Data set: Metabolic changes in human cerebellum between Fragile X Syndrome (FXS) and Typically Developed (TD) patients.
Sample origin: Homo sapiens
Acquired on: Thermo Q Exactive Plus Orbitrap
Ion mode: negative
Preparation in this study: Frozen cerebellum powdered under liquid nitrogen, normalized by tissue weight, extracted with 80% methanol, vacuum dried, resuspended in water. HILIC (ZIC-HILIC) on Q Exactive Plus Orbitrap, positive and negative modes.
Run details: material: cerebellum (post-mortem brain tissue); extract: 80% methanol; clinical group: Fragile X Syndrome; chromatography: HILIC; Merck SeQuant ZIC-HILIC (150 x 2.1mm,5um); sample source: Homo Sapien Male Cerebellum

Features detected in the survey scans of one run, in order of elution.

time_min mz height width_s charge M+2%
9.20 124.006 2.4e4 20 - -
9.20 338.795 2.4e4 25 - -
9.21 428.027 9.1e4 10 1 -
9.23 247.094 2.1e5 16 - -
9.23 230.114 1.1e5 10 1 -
9.23 239.871 7.4e4 37 - -
9.23 259.023 5.1e4 9 - -
9.23 173.118 4.0e4 50 - -
9.23 154.995 3.9e4 10 - -
9.23 134.912 3.7e4 38 - -
9.23 144.029 3.3e4 15 - -
9.23 330.040 3.1e4 9 - -
9.23 217.854 2.7e4 12 - -
9.23 101.034 2.3e4 35 - -
9.25 100.984 1.5e5 67 - -
9.25 118.926 1.1e5 7 - -
9.25 162.040 6.6e4 15 - -
9.25 138.909 4.1e4 23 - -
9.25 122.966 3.1e4 25 - -
9.25 323.029 8.7e4 12 - -
9.27 261.038 2.0e5 9 1 -
9.27 322.045 1.6e5 12 1 -
9.27 143.915 1.5e5 13 - -
9.27 129.018 1.4e5 25 - -
9.27 203.067 1.3e5 10 - -
9.27 236.870 8.3e4 35 - -
9.27 216.944 8.1e4 9 - -
9.27 246.955 5.4e4 9 - -
9.27 340.796 3.2e4 26 - -
9.27 142.050 2.4e4 12 - -
9.30 243.099 1.3e5 12 1 -
9.30 99.008 1.1e5 13 - -
9.30 301.163 6.3e4 12 - -
9.30 80.010 4.3e4 55 - -
9.30 135.944 3.5e4 61 - -
9.30 280.104 3.3e4 10 - -
9.30 298.070 2.8e4 9 - -
9.30 199.851 2.5e4 15 - -
9.30 109.941 2.5e4 20 - -
9.32 237.871 1.2e5 38 - -
9.32 161.913 1.0e5 40 - -
9.32 172.024 6.8e4 12 - -
9.32 168.990 5.9e4 13 - -
9.32 135.894 4.0e4 44 - -
9.32 160.948 3.4e4 37 - -
9.32 74.992 3.3e4 35 - -
9.32 302.534 3.1e4 13 - -
9.32 296.038 2.9e4 15 - -
9.32 72.008 2.8e4 12 - -
9.32 303.036 2.5e4 4 - -
9.32 337.797 2.5e4 22 - -
9.32 156.066 2.3e4 7 - -
9.32 107.049 2.3e4 6 - -
9.32 268.916 2.3e4 9 - -
9.33 234.872 1.1e5 35 - -
9.33 234.839 3.0e4 23 - -
9.35 200.895 4.5e4 25 - -
9.35 613.141 3.3e4 11 1 -
9.35 172.105 2.2e4 13 - -
9.35 618.086 4.5e4 10 1 -
9.37 146.965 1.5e5 16 - -
9.37 118.926 1.2e5 6 - -
9.37 201.906 4.2e4 16 - -
9.37 204.913 3.0e4 22 - -
9.37 206.046 3.0e4 19 - -
9.37 216.869 2.9e4 16 - -
9.37 220.179 2.4e4 8 - -
9.37 202.890 2.2e4 7 - -
9.40 253.050 6.1e4 11 1 -
9.40 136.050 4.0e4 10 - -
9.40 156.920 4.0e4 19 - -
9.40 190.858 3.1e4 20 - -
9.40 116.932 2.9e4 6 - -
9.40 240.888 2.6e4 20 - -
9.40 182.854 2.4e4 19 - -
9.42 109.040 2.0e5 28 - -
9.42 132.056 1.9e5 7 - -
9.42 148.051 8.0e4 7 - -
9.42 163.062 7.6e4 7 - -
9.42 122.035 6.9e4 7 - -
9.42 121.051 6.0e4 7 - -
9.42 186.078 5.6e4 6 - -
9.42 130.040 5.5e4 9 - -
9.42 134.035 5.3e4 6 - -
9.42 92.024 5.0e4 13 - -
9.42 202.073 4.8e4 4 - -
9.42 149.060 3.7e4 54 - -
9.42 162.066 3.6e4 7 - -
9.42 136.918 3.6e4 34 - -
9.42 152.923 2.9e4 28 - -
9.42 125.035 2.5e4 10 - -
9.42 122.032 2.3e4 42 - -
9.42 110.999 2.2e4 16 - -
9.44 111.044 2.9e4 25 - -
9.45 260.137 1.7e5 11 1 -
9.47 239.016 2.1e5 13 - -
9.47 242.873 7.9e4 35 - -
9.47 250.947 7.8e4 9 - -
9.47 131.034 4.5e4 15 - -
9.47 374.030 4.4e4 9 1 -
9.47 252.942 2.4e4 13 - -
9.47 189.051 2.4e4 12 - -
9.47 220.178 2.3e4 9 - -
9.47 275.125 5.3e4 9 - -
9.49 164.115 3.2e4 50 - -
9.49 288.977 2.6e4 10 - -
9.49 154.061 2.6e4 19 - -
9.49 168.049 2.5e4 25 - -
9.52 229.083 2.1e5 9 1 -
9.52 347.040 9.6e4 11 1 -
9.52 332.056 9.2e4 10 - -
9.52 213.942 8.3e4 13 - -
9.52 171.040 6.1e4 13 - -
9.52 302.045 4.4e4 11 - -
9.52 142.015 3.3e4 10 - -
9.52 373.082 3.2e4 12 1 -
9.52 177.967 2.9e4 12 - -
9.52 261.092 2.9e4 21 - -
9.52 351.100 4.5e4 13 1 -
9.54 143.915 1.4e5 16 - -
9.54 273.157 1.1e5 20 1 -
9.54 161.993 1.0e5 13 - -
9.54 203.067 7.1e4 12 - -
9.54 230.126 6.7e4 17 1 -
9.54 302.993 4.9e4 9 1 -
9.54 336.951 3.9e4 10 - -
9.54 373.150 3.6e4 7 - -
9.54 185.056 3.5e4 7 - -
9.54 287.148 3.4e4 11 - -
9.54 183.967 2.5e4 15 - -
9.54 219.992 2.4e4 12 - -
9.55 240.937 3.2e4 9 1 -
9.55 466.014 2.2e4 10 - -
9.57 134.894 2.2e5 6 - -
9.57 303.013 1.4e5 10 1 -
9.57 229.012 1.4e5 19 - -
9.57 261.029 7.1e4 12 - -
9.57 215.937 4.0e4 9 - -
9.57 223.994 4.0e4 6 - -
9.57 290.100 3.5e4 16 - -
9.57 217.960 3.3e4 12 - -
9.57 235.924 3.0e4 10 - -
9.57 257.922 3.0e4 13 - -
9.57 279.930 2.8e4 14 - -
9.57 107.049 2.5e4 10 - -
9.57 358.933 2.2e4 10 - -
9.57 444.032 4.5e4 8 - -
9.57 402.938 2.8e4 10 1 -
9.59 201.986 5.9e4 15 - -
9.59 362.051 3.0e4 15 - -
9.59 94.029 2.8e4 15 - -
9.59 217.989 2.7e4 9 - -
9.59 151.039 2.7e4 45 - -
9.59 180.004 2.3e4 13 - -
9.60 259.141 6.4e4 11 - -
9.62 132.056 2.2e5 15 - -
9.62 148.051 1.3e5 7 - -
9.62 136.051 1.2e5 7 - -
9.62 91.029 1.1e5 15 - -
9.62 92.024 1.0e5 4 - -
9.62 131.035 9.8e4 4 - -
9.62 123.055 9.6e4 20 - -
9.62 150.066 9.1e4 7 - -
9.62 120.056 7.6e4 13 - -
9.62 111.055 4.9e4 4 - -
9.62 272.884 4.7e4 28 - -
9.62 97.039 4.6e4 57 - -
9.62 234.081 3.8e4 18 - -
9.62 184.062 3.6e4 6 - -
9.62 137.035 3.2e4 44 - -
9.62 228.089 3.2e4 3 - -
9.62 225.089 2.9e4 3 - -
9.62 127.050 2.9e4 40 - -
9.62 110.024 2.6e4 42 - -
9.62 360.141 2.7e4 20 - -
9.62 396.115 2.3e4 18 - -
9.64 245.114 6.7e4 10 1 -
9.64 140.071 3.0e4 61 - -
9.66 242.052 1.2e5 6 - -
9.66 114.018 3.4e4 18 - -
9.66 324.947 3.2e4 16 - -
9.67 342.057 4.3e4 7 - -
9.69 91.021 2.1e5 25 - -
9.69 118.926 1.5e5 143 - -
9.69 333.004 1.2e5 6 1 -
9.69 259.971 9.4e4 9 - -
9.69 318.988 8.7e4 9 - -
9.69 192.911 8.6e4 29 - -
9.69 320.075 7.0e4 10 1 -
9.69 103.002 5.7e4 12 - -
9.69 322.045 3.4e4 10 - -
9.69 292.961 3.0e4 9 - -
9.69 360.014 2.7e4 16 - -
9.69 175.024 2.6e4 18 - -
9.69 275.945 2.3e4 7 - -
9.71 193.035 2.1e5 20 - -
9.71 237.989 1.4e5 10 - -
9.71 201.051 7.9e4 13 - -
9.71 145.013 6.7e4 12 - -
9.71 148.990 6.1e4 9 - -
